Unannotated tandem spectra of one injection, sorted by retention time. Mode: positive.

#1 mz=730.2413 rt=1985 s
223.0097: 18; 281.0231: 17; 297.1436: 15; 341.0719: 6; 355.0430: 44; 371.0623: 66; 429.0895: 100; 445.0813: 92; 519.1252: 13; 667.1125: 39

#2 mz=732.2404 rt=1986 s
357.0888: 33; 370.9869: 40; 373.1769: 58; 429.1158: 57; 430.0893: 39; 431.0645: 74; 445.2252: 51; 446.1267: 33; 447.1341: 100; 669.1392: 54

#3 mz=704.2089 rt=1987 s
371.1524: 43; 373.1222: 50; 431.1186: 64; 446.2318: 40; 447.1841: 100; 521.2877: 28; 563.5120: 42; 669.2458: 84; 685.8864: 31; 686.4952: 35

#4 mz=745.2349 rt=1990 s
184.1012: 26; 490.0723: 25; 579.7562: 46; 597.2706: 24; 647.5654: 57; 685.5551: 100; 700.9490: 26; 726.6962: 52; 727.5245: 85; 728.2827: 29

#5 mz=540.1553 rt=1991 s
282.2041: 8; 283.1721: 10; 445.0969: 41; 477.4086: 31; 495.4350: 10; 507.1676: 26; 521.4462: 11; 522.4697: 55; 523.2565: 100; 524.0162: 6

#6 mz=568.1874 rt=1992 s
463.2961: 59; 481.3316: 100; 505.4871: 77; 508.5515: 28; 519.1555: 37; 523.3574: 80; 533.4378: 24; 549.7350: 24; 550.4977: 94; 551.5257: 43

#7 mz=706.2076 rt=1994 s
184.0770: 49; 373.1369: 31; 521.4571: 49; 608.4946: 39; 646.5034: 58; 661.5654: 39; 671.0056: 50; 687.6763: 36; 688.7253: 100; 689.6790: 30

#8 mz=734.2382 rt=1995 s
184.0254: 100; 431.0852: 43; 431.9979: 33; 433.0942: 47; 445.9689: 27; 447.0113: 47; 449.0951: 61; 671.3247: 44; 715.7660: 34; 716.5859: 59

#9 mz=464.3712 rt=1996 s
109.1009: 100; 123.0799: 74; 123.1166: 100; 128.9526: 61; 212.1483: 50; 227.1228: 51; 264.2678: 99; 314.1220: 52; 367.2948: 66; 419.2931: 77

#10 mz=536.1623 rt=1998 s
149.0441: 54; 167.0545: 12; 221.0832: 13; 223.0624: 11; 281.0498: 76; 299.0604: 100; 341.0161: 10; 344.9745: 22; 359.0270: 15; 415.0347: 44

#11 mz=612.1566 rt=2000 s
149.0442: 24; 221.0831: 30; 281.0507: 18; 285.0087: 32; 287.0050: 21; 299.0613: 24; 355.0688: 72; 356.0692: 40; 357.0659: 100; 402.9810: 15

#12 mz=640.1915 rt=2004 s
281.0134: 100; 297.0519: 77; 299.0769: 43; 355.0603: 58; 371.1194: 69; 445.1870: 28; 503.2109: 28; 535.0727: 69; 583.3807: 18; 595.0267: 68

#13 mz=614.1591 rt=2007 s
280.9995: 25; 282.9758: 26; 297.0240: 23; 298.1380: 15; 299.0706: 24; 300.9700: 10; 355.0839: 10; 357.1491: 23; 373.0653: 30; 597.0250: 100

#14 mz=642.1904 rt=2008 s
280.9945: 57; 282.9937: 57; 296.9808: 45; 299.0475: 58; 356.1729: 32; 357.1278: 34; 373.1610: 56; 537.1633: 32; 597.2535: 100; 624.4705: 49

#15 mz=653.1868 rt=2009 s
391.1962: 14; 415.1638: 18; 447.2021: 92; 468.4096: 22; 589.9764: 20; 597.2376: 12; 608.7203: 18; 634.7228: 17; 635.6545: 62; 637.1420: 100

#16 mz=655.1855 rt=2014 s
470.4254: 24; 549.6054: 22; 573.1099: 27; 575.0459: 23; 591.9293: 21; 599.3189: 50; 623.5520: 23; 637.3425: 100; 638.5059: 47; 639.2291: 56

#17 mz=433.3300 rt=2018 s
85.1082: 40; 126.9634: 77; 141.0011: 53; 275.1874: 63; 289.1409: 78; 293.0742: 100; 307.2060: 71; 320.8959: 56; 322.8781: 44; 345.0260: 43

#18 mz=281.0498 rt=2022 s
105.0186: 5; 123.1569: 6; 148.9627: 4; 207.1129: 6; 221.0791: 64; 235.2850: 11; 245.2391: 22; 263.1986: 100; 264.2360: 14; 265.0703: 5

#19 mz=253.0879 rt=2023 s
169.0135: 8; 179.1515: 5; 193.1066: 19; 195.0176: 58; 197.1410: 8; 207.2075: 15; 210.9513: 75; 211.7514: 5; 217.2058: 22; 235.1928: 100

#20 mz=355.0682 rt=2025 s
103.0168: 100; 104.0931: 14; 175.0295: 63; 176.0432: 13; 255.1667: 9; 266.9661: 54; 285.0784: 4; 336.3792: 12; 337.2112: 36; 338.2749: 15

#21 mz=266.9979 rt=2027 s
123.1098: 13; 169.1343: 20; 203.2350: 14; 207.2027: 17; 209.1572: 14; 211.1404: 39; 221.1758: 18; 231.2513: 24; 239.1987: 9; 249.1516: 100

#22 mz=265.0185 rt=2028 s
149.1141: 13; 163.1446: 6; 193.0695: 7; 205.1897: 6; 219.2404: 19; 222.9451: 10; 229.1389: 5; 237.1994: 11; 247.1591: 100; 248.1888: 7

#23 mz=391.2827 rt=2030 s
113.0711: 27; 148.9639: 100; 166.9377: 20; 261.0078: 23; 279.1075: 100; 373.2986: 6

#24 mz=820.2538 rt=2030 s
184.0721: 100; 222.0124: 12; 237.0795: 7; 299.0623: 7; 355.0686: 33; 429.0776: 7; 434.2311: 11; 435.2307: 8; 637.4771: 36; 761.4759: 7

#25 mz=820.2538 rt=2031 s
237.0379: 44; 267.0211: 21; 355.0628: 100; 371.0600: 65; 429.0852: 32; 445.1304: 23; 503.0819: 40; 757.1333: 13; 761.5803: 19; 801.6359: 17

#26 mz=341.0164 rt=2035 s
267.0950: 24; 281.1436: 54; 282.8005: 25; 284.3303: 22; 285.2612: 28; 299.1870: 35; 322.2648: 21; 323.2832: 100; 325.0384: 47; 326.0581: 63

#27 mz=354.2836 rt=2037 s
103.0535: 100; 175.0290: 71; 266.9579: 11; 309.0729: 4; 336.2482: 9; 337.1994: 32

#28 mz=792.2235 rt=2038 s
176.9918: 3; 184.0724: 10; 195.0018: 100; 196.0033: 4; 313.2733: 7; 597.4826: 5; 598.4871: 3; 619.4657: 12; 620.4684: 8

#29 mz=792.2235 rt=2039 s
194.9864: 9; 575.5897: 10; 597.4985: 8; 606.6714: 8; 607.6456: 23; 619.5039: 100; 620.5294: 62; 729.1444: 16; 773.5575: 7; 774.5551: 12

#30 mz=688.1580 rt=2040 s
371.1912: 6; 505.0905: 11; 637.1057: 11; 653.1492: 100; 670.9348: 10

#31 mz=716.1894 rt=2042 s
371.0764: 7; 414.9851: 4; 489.2234: 6; 505.0046: 15; 579.1860: 4; 637.1138: 18; 652.5010: 5; 653.1257: 100; 698.4410: 4

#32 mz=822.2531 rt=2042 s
105.0179: 5; 184.0723: 100; 185.0767: 6; 339.2878: 16; 355.0680: 11; 357.0661: 9; 638.4765: 12; 639.4857: 10; 712.0136: 5; 785.4287: 5

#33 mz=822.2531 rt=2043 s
236.9909: 79; 355.0297: 90; 356.0251: 62; 357.0632: 100; 371.0696: 90; 372.0483: 56; 373.0491: 66; 431.0798: 48; 505.1086: 57; 804.6260: 89

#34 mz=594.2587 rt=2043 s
131.0517: 43; 149.0442: 47; 163.0599: 56; 164.0601: 16; 181.0700: 15; 237.0780: 17; 299.0598: 19; 341.0167: 66; 359.0271: 100; 401.9838: 20

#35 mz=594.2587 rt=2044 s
162.9751: 10; 340.9971: 10; 356.9842: 68; 429.0599: 69; 446.9545: 67; 459.0087: 23; 489.0139: 100; 490.0600: 7; 503.1163: 12; 576.4821: 8

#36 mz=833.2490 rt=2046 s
281.1284: 26; 355.1187: 42; 356.0768: 45; 449.2214: 27; 503.2160: 100; 647.5348: 57; 648.5698: 94; 745.5339: 25; 814.7765: 21; 815.5028: 39

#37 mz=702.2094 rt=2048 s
355.1610: 31; 371.1271: 39; 429.0813: 90; 445.1073: 54; 507.1646: 44; 604.5822: 34; 639.3166: 34; 667.2252: 73; 684.5782: 100; 685.5342: 80

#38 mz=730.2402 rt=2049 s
223.0148: 15; 281.0778: 14; 297.0403: 18; 355.0568: 63; 371.0511: 70; 429.1036: 100; 445.0959: 93; 519.1556: 37; 589.5979: 35; 667.1256: 66

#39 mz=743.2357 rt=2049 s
184.0730: 11; 195.0023: 11; 311.2574: 20; 313.2716: 17; 405.2002: 11; 415.2243: 6; 431.2135: 9; 433.2304: 100; 469.5287: 5; 651.8726: 4

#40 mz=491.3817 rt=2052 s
401.0578: 17; 402.9921: 100; 417.3783: 15; 428.4626: 17; 431.4311: 28; 433.4196: 15; 445.4215: 21; 446.4007: 26; 473.4215: 94; 491.3838: 23

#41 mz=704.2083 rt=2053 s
184.0487: 36; 431.1012: 33; 509.2206: 35; 519.5155: 63; 563.5049: 30; 617.3789: 36; 618.9196: 39; 644.5592: 31; 685.9077: 76; 686.6807: 100

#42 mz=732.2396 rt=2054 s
184.0311: 52; 357.1183: 41; 371.0888: 37; 373.1079: 41; 430.1785: 41; 431.1684: 73; 445.1659: 37; 446.1875: 38; 447.1223: 100; 669.2867: 69

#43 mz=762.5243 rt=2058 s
281.9632: 9; 283.0754: 11; 364.2673: 15; 399.3041: 99; 502.6699: 9; 577.6091: 100; 621.5405: 57; 638.7299: 11; 727.3625: 15; 744.5458: 37

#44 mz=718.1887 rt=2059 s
506.0715: 5; 507.1516: 14; 620.6559: 5; 639.1335: 16; 655.0688: 100; 699.7157: 4; 700.6587: 4

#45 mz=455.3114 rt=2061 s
315.2146: 76; 325.1916: 14; 329.1794: 65; 341.4207: 15; 395.2324: 20; 397.2593: 13; 409.7041: 13; 410.3762: 28; 437.3344: 100; 438.4157: 29

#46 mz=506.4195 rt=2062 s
155.1341: 18; 307.1656: 9; 403.0744: 17; 419.3487: 39; 429.1169: 39; 446.3340: 9; 461.4310: 100; 488.4423: 45; 489.3035: 13; 490.0567: 31

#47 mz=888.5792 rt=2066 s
455.3612: 43; 456.4207: 56; 703.7080: 100; 800.3320: 72; 801.6456: 23; 812.3309: 27; 814.5863: 23; 829.6034: 21; 868.0408: 14; 870.5149: 30

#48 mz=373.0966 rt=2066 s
196.0389: 6; 197.0394: 6; 268.9957: 13; 283.0476: 5; 283.2617: 14; 285.0085: 22; 286.0084: 15; 287.0054: 100; 301.0573: 6; 357.0663: 38

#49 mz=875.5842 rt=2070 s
362.2093: 15; 471.3920: 15; 689.7201: 12; 690.7924: 68; 770.4258: 21; 790.5594: 100; 815.6938: 42; 830.5460: 58; 831.4648: 14; 857.7109: 58

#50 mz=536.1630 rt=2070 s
149.0442: 59; 167.0546: 14; 221.0829: 12; 223.0621: 11; 281.0499: 76; 299.0605: 100; 341.0164: 10; 344.9745: 29; 359.0269: 15; 415.0348: 41

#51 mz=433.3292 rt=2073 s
85.1114: 54; 99.0896: 18; 127.0930: 95; 141.0670: 96; 148.9577: 11; 167.0371: 6; 275.0490: 100; 289.0710: 81; 293.1592: 77; 307.1653: 50

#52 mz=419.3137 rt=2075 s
85.0640: 13; 127.0317: 48; 141.0329: 6; 148.9331: 20; 261.0587: 12; 275.0308: 100; 289.0907: 14; 293.1050: 26; 401.2576: 8

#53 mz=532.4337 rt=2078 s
123.1278: 6; 427.3503: 6; 429.1100: 6; 433.3140: 100; 451.4039: 9; 469.3210: 17; 472.3059: 7; 487.3620: 49; 514.5901: 34; 515.4205: 50

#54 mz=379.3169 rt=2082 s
250.1918: 7; 319.2390: 13; 320.0553: 6; 321.3317: 8; 333.1649: 10; 334.2731: 24; 343.4072: 17; 351.4156: 6; 361.2894: 100; 362.2984: 19

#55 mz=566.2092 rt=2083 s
371.0702: 30; 372.0483: 45; 429.1317: 75; 447.1538: 24; 461.2507: 31; 468.4448: 23; 503.3913: 40; 521.2932: 50; 548.5818: 100; 549.7663: 26

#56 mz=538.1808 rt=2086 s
149.0442: 99; 281.0500: 66; 282.0499: 28; 283.0471: 70; 299.0604: 79; 300.0609: 40; 301.0576: 100; 417.0333: 78; 419.8514: 43; 478.8639: 47

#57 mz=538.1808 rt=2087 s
281.0518: 9; 283.0562: 11; 355.1185: 14; 371.1474: 6; 429.1383: 22; 430.9797: 5; 475.3869: 4; 493.5039: 7; 505.1265: 33; 521.1091: 100

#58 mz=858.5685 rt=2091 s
671.7396: 11; 672.6415: 11; 673.6266: 100; 760.6011: 11; 771.5493: 44; 774.1495: 11; 798.3248: 15; 813.6896: 12; 822.7856: 13; 840.6865: 43

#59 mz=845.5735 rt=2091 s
184.0716: 20; 217.1588: 17; 219.1729: 100; 260.1626: 13; 337.2757: 12; 459.2469: 9; 505.2321: 11; 506.2354: 15; 507.2336: 22; 662.4777: 9

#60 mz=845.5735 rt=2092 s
217.1506: 10; 219.1008: 33; 346.1469: 21; 506.3297: 10; 507.3723: 9; 509.3370: 8; 564.4054: 100; 576.1705: 8; 632.2930: 66; 827.6240: 10

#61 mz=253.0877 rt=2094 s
113.0538: 5; 169.0309: 5; 193.1685: 20; 194.9873: 71; 197.1798: 10; 207.2050: 12; 210.9551: 73; 217.1424: 24; 235.1317: 100; 236.2628: 5

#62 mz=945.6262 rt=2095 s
362.1673: 26; 465.3535: 14; 552.3813: 69; 592.3104: 32; 647.6559: 27; 770.4868: 100; 871.6182: 18; 885.4584: 18; 900.6304: 14; 927.5604: 68

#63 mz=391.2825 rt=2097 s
113.0838: 31; 149.0140: 95; 167.0013: 21; 261.1189: 18; 279.1349: 100; 346.1877: 3; 373.3484: 7

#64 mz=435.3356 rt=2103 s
127.0629: 87; 128.0811: 54; 141.0673: 100; 142.1159: 68; 276.1381: 93; 277.1131: 79; 290.1077: 71; 291.1138: 99; 322.8811: 54; 417.3535: 98

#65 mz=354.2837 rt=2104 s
103.0416: 100; 175.0302: 71; 267.0321: 7; 309.2556: 3; 336.2149: 10; 337.2034: 34

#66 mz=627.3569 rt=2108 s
195.0568: 100; 314.3085: 17; 553.7668: 21; 564.4114: 40; 567.3625: 35; 581.4801: 18; 582.5947: 24; 591.6416: 25; 609.3864: 87; 610.3827: 22

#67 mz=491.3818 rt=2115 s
307.2539: 8; 308.0801: 7; 403.1572: 25; 404.0610: 6; 417.1420: 10; 431.3795: 14; 435.3428: 6; 446.4394: 100; 447.4763: 8; 473.4409: 50

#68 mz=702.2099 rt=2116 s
184.0854: 41; 371.0851: 27; 429.1087: 44; 445.1639: 48; 604.5262: 29; 653.3228: 25; 657.6972: 26; 683.7932: 71; 684.5656: 100; 685.5356: 58

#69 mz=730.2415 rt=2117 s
223.0005: 20; 354.9783: 46; 371.0466: 73; 429.0392: 96; 445.1776: 100; 505.2172: 18; 631.7275: 23; 653.1664: 53; 667.1475: 92; 712.5055: 23

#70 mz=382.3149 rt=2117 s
100.1117: 8; 103.0750: 100; 109.8597: 4; 121.0883: 7; 123.1154: 5; 123.9158: 4; 167.8889: 4; 241.1679: 5

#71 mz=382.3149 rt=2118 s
103.0662: 100; 175.0424: 60; 322.3036: 4; 323.2974: 4; 324.2205: 3; 336.3880: 4; 337.3111: 30; 347.2864: 5; 364.2581: 43; 365.1655: 14

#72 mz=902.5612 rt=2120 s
455.4291: 8; 469.3459: 11; 717.6630: 26; 815.6097: 18; 817.6200: 100; 820.5737: 8; 842.6625: 8; 843.6406: 8; 884.5757: 29; 885.5250: 13

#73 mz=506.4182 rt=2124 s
155.0639: 12; 282.0837: 9; 283.0498: 8; 418.1296: 8; 419.2260: 23; 443.3118: 9; 461.3042: 100; 488.3971: 29; 489.4325: 7; 490.1738: 16

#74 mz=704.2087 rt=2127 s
388.1947: 20; 439.3595: 22; 563.6236: 26; 588.5043: 24; 646.6029: 19; 659.7411: 21; 668.2233: 21; 669.2030: 49; 686.0028: 43; 686.7408: 100

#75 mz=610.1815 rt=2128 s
149.0443: 18; 221.0835: 30; 239.0938: 13; 281.0503: 15; 285.0085: 36; 299.0606: 21; 355.0686: 100; 400.9834: 13; 415.0353: 9; 418.9932: 8

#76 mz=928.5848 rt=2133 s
286.9889: 100; 287.9922: 16; 304.9989: 4

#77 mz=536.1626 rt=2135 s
149.0442: 67; 167.0547: 16; 221.0833: 11; 223.0625: 9; 281.0500: 73; 299.0606: 100; 326.9641: 10; 344.9750: 34; 359.0271: 11; 415.0350: 15

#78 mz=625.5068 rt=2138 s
313.3344: 60; 314.2768: 100; 315.3647: 27; 341.3130: 22; 520.2536: 52; 562.4738: 38; 565.4394: 22; 580.5055: 29; 607.4397: 91; 608.2905: 34

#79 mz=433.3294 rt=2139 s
99.0932: 16; 127.0972: 60; 141.1046: 62; 148.9637: 10; 275.0619: 87; 275.7280: 4; 289.1530: 100; 293.1466: 23; 307.1935: 24

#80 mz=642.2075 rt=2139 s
149.0440: 8; 223.0622: 15; 237.0780: 49; 281.0499: 17; 285.0082: 29; 299.0603: 19; 341.0160: 12; 355.0681: 100; 359.0269: 21; 429.0865: 5

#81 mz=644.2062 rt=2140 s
223.0617: 16; 237.0780: 53; 239.0746: 19; 285.0081: 22; 287.0043: 21; 299.0615: 17; 355.0688: 50; 356.0692: 38; 357.0657: 100; 361.0247: 17

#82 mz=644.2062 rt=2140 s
355.0872: 16; 356.0915: 13; 357.0820: 33; 371.1099: 19; 372.1030: 12; 373.1256: 31; 445.1437: 7; 447.1458: 26; 595.1432: 100; 609.1678: 17

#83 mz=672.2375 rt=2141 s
355.0683: 39; 356.0761: 24; 357.0577: 57; 371.1017: 29; 372.1571: 20; 373.0972: 44; 446.1618: 10; 447.1285: 34; 595.0609: 100; 609.1481: 23

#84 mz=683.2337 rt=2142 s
498.4936: 24; 585.5745: 40; 595.5272: 26; 619.6391: 27; 623.2875: 35; 624.5406: 34; 637.3192: 56; 638.4746: 87; 664.7575: 100; 665.5881: 96

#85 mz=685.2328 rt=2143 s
341.0404: 12; 341.9659: 15; 356.1357: 8; 429.0775: 55; 430.1085: 100; 520.0651: 13; 587.5546: 9; 627.6531: 8; 629.3085: 16; 667.2857: 9

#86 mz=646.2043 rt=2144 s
357.0265: 21; 358.0397: 9; 359.0407: 15; 373.0763: 24; 374.0877: 13; 375.0558: 14; 447.0944: 9; 449.0847: 14; 597.0785: 100; 611.1610: 17

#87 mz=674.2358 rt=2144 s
357.0479: 63; 358.0556: 35; 359.0371: 50; 373.0470: 45; 374.0681: 27; 375.1323: 33; 449.1417: 25; 596.2414: 24; 597.1526: 100; 611.1743: 26

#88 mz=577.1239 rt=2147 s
221.0377: 70; 281.0161: 47; 355.0372: 100; 415.1164: 54; 445.1473: 13; 489.0392: 29; 519.3485: 11; 558.5379: 10; 559.4352: 40; 560.3066: 11

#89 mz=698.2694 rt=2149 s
347.2256: 57; 364.2840: 100; 599.6678: 27; 600.5961: 64; 635.4556: 28; 639.5606: 56; 653.5703: 30; 654.7136: 22; 680.4065: 82; 681.4688: 41

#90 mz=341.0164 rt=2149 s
91.0573: 1; 285.0080: 2; 324.9855: 37; 341.0161: 100

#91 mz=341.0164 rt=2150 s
239.2430: 14; 266.2861: 10; 267.1440: 18; 281.1154: 37; 285.1882: 13; 295.2824: 10; 322.3877: 24; 323.3051: 58; 324.9135: 100; 326.0391: 51

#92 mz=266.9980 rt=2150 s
250.9664: 2; 266.9981: 100

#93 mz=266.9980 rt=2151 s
169.2079: 21; 179.1391: 8; 193.0868: 8; 207.1577: 18; 209.1048: 17; 211.1380: 34; 221.2118: 9; 231.1739: 9; 249.1678: 100; 250.2914: 13

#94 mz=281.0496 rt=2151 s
179.1150: 6; 207.1364: 7; 221.1131: 36; 223.1319: 9; 236.2729: 6; 239.0514: 12; 245.2268: 26; 253.3026: 15; 263.2577: 100; 264.2455: 9

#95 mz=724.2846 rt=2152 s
364.2809: 42; 365.2720: 30; 539.4801: 70; 552.5539: 42; 583.5979: 29; 626.5950: 51; 664.5204: 29; 679.5892: 57; 705.8573: 38; 706.7383: 100

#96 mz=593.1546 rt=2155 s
195.1775: 5; 281.0465: 5; 355.0690: 100; 355.9535: 6; 371.0589: 20; 463.3912: 5; 495.5612: 6; 574.6649: 11; 575.6644: 18; 577.2864: 9

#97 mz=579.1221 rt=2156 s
221.0795: 56; 222.0404: 31; 223.2148: 37; 281.2303: 30; 355.1679: 22; 356.1804: 27; 357.0987: 59; 417.0916: 33; 561.5751: 53; 563.0982: 100

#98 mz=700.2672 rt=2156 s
184.0064: 100; 429.2603: 18; 466.7347: 17; 504.9579: 27; 609.2258: 18; 637.2805: 30; 641.4851: 18; 642.7472: 16; 682.2311: 40; 683.4272: 24

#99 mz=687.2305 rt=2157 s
356.0535: 56; 430.1438: 100; 431.1619: 96; 432.1987: 72; 550.1078: 28; 589.5840: 85; 610.1129: 59; 652.2309: 38; 668.6431: 50; 669.4563: 72

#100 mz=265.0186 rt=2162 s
123.1114: 5; 137.1423: 9; 149.1074: 5; 177.1796: 11; 181.0737: 5; 205.0249: 13; 219.1550: 11; 223.1771: 13; 229.1986: 7; 247.1674: 100

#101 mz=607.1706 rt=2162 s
149.0442: 19; 163.0598: 100; 181.0703: 29; 221.0834: 8; 225.0419: 20; 237.0782: 59; 281.0500: 21; 299.0606: 30; 311.0970: 24; 359.0272: 7

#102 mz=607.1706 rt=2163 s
132.9521: 10; 162.9687: 74; 206.9555: 5; 236.9960: 100; 280.9760: 6; 311.0647: 85; 355.0562: 3; 385.0398: 86; 429.1274: 5; 589.5450: 3

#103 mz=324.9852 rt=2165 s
211.2069: 8; 237.2440: 9; 265.1520: 11; 279.1535: 18; 280.0322: 9; 283.2461: 11; 289.1654: 24; 306.1750: 16; 307.2336: 100; 308.2481: 17

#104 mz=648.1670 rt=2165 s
357.1599: 15; 358.0786: 14; 359.0623: 37; 373.1265: 16; 375.0969: 44; 449.1396: 16; 451.0963: 16; 598.5681: 41; 599.1838: 100; 613.2376: 32

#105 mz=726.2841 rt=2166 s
183.9909: 100; 580.2795: 9; 585.5367: 18; 627.4895: 11; 628.6680: 55; 663.5140: 15; 666.6296: 13; 681.4669: 28; 708.6008: 24; 718.2130: 11

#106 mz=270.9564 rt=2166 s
106.1153: 20; 135.0036: 20; 158.1530: 100; 169.1656: 18; 179.0412: 20; 191.9111: 20; 211.2147: 17

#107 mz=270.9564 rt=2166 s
158.1631: 17; 159.1415: 11; 185.1570: 6; 191.1922: 6; 211.0866: 12; 226.1902: 10; 229.1555: 9; 235.1949: 16; 253.1339: 100; 254.3025: 17

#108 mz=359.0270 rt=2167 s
268.9833: 64; 270.0648: 46; 271.0274: 100; 299.2047: 24; 301.2170: 27; 313.1397: 30; 314.2618: 35; 317.1681: 16; 340.3197: 19; 341.2137: 52

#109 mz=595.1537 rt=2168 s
355.1250: 44; 356.1541: 42; 357.1000: 100; 371.2102: 13; 373.1311: 24; 535.2949: 19; 549.5577: 12; 576.6840: 24; 577.5558: 30; 579.0190: 38

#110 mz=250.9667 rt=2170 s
117.1158: 13; 123.1511: 10; 174.9450: 34; 191.2269: 21; 193.1891: 7; 204.9911: 17; 207.1062: 10; 209.1428: 16; 215.2216: 21; 233.1549: 100

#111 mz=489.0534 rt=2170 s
149.0441: 30; 167.0548: 6; 344.9725: 3; 400.9828: 100; 418.9937: 60; 489.0551: 4

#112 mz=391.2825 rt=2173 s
113.1062: 32; 148.9572: 100; 167.0036: 24; 260.9707: 21; 279.0885: 100; 373.2966: 7

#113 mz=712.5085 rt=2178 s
301.2738: 32; 361.2947: 81; 393.4046: 47; 450.3890: 42; 571.6707: 44; 576.6582: 94; 614.4192: 76; 649.5447: 56; 694.5214: 100; 695.5400: 100

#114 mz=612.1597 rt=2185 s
149.0439: 23; 221.0832: 25; 281.0489: 16; 285.0086: 28; 287.0050: 19; 299.0610: 20; 301.0560: 14; 355.0682: 69; 356.0692: 35; 357.0659: 100

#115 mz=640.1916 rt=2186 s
280.9806: 100; 296.9963: 84; 298.9504: 33; 355.0583: 53; 371.0997: 14; 372.9323: 16; 445.1312: 10; 594.9492: 86; 621.3609: 7; 622.4338: 19

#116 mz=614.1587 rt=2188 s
281.1149: 18; 282.0528: 9; 283.0490: 18; 297.0784: 22; 298.1244: 9; 299.0099: 29; 355.1317: 10; 357.0883: 18; 595.6186: 9; 597.0010: 100

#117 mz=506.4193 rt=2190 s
155.0973: 13; 265.2702: 7; 283.0335: 7; 283.9802: 9; 419.2676: 28; 443.3041: 11; 461.3122: 100; 488.5490: 24; 489.4601: 8; 490.1307: 18

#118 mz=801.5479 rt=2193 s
203.0474: 8; 219.0830: 100; 560.2439: 4; 728.3456: 10; 783.8997: 8; 784.5181: 30

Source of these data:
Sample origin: Mus musculus
Instrument: LTQ Orbitrap Velos Pro
Material: lung
Time: 2 days
Method: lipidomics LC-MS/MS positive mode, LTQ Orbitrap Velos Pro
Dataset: Mouse lung lipidomics response to a wild type infectious clone of H7N9 Influenza virus and mutants
Keywords: omics, lipidomics, H7N9
